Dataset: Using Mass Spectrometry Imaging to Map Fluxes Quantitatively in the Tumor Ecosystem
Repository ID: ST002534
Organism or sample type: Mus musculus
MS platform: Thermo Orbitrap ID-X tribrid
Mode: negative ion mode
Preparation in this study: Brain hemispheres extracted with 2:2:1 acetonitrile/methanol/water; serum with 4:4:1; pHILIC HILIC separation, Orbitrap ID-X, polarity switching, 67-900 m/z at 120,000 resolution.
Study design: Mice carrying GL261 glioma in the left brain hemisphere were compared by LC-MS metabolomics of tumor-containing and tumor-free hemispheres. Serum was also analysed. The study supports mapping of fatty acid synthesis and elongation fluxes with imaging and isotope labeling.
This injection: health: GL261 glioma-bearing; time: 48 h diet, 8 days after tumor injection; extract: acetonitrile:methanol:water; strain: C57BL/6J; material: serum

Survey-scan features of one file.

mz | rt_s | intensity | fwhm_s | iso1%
237.152 | 112 | 8.3e3 | 6 | -
228.208 | 112 | 8.0e3 | 10 | -
117.019 | 112 | 7.3e3 | 6 | -
217.838 | 112 | 4.6e3 | 10 | -
303.234 | 112 | 3.9e3 | 8 | -
105.047 | 114 | 7.5e4 | 8 | -
281.100 | 114 | 1.6e4 | 10 | -
217.836 | 114 | 8.0e3 | 12 | -
92.002 | 116 | 7.2e3 | 14 | -
362.971 | 116 | 6.2e3 | 18 | -
203.066 | 116 | 4.6e3 | 24 | -
136.974 | 116 | 3.6e3 | 12 | -
166.018 | 118 | 6.9e4 | 16 | -
92.018 | 120 | 1.1e4 | 18 | -
240.086 | 120 | 4.7e3 | 8 | -
194.063 | 120 | 3.9e3 | 10 | -
89.052 | 120 | 3.8e3 | 10 | -
180.968 | 120 | 3.6e3 | 16 | -
272.974 | 122 | 4.1e3 | 16 | -
187.043 | 124 | 1.2e5 | 18 | -
89.028 | 124 | 2.1e4 | 14 | -
186.048 | 124 | 1.5e4 | 14 | -
89.018 | 124 | 1.2e4 | 8 | -
92.003 | 124 | 1.1e4 | 24 | -
199.041 | 124 | 7.3e3 | 12 | -
223.020 | 124 | 6.9e3 | 16 | -
193.056 | 124 | 6.3e3 | 10 | -
193.000 | 124 | 5.4e3 | 12 | -
290.064 | 124 | 4.4e3 | 10 | -
433.913 | 124 | 3.4e3 | 10 | -
273.021 | 124 | 3.1e3 | 14 | -
273.987 | 126 | 1.2e5 | 20 | -
90.030 | 126 | 1.2e5 | 10 | 10
291.997 | 126 | 4.1e4 | 18 | 11
270.976 | 126 | 3.8e4 | 18 | -
181.053 | 126 | 3.8e4 | 8 | -
87.009 | 126 | 3.2e4 | 12 | -
224.023 | 126 | 3.1e4 | 12 | -
111.020 | 126 | 2.8e4 | 8 | -
188.054 | 126 | 2.6e4 | 10 | -
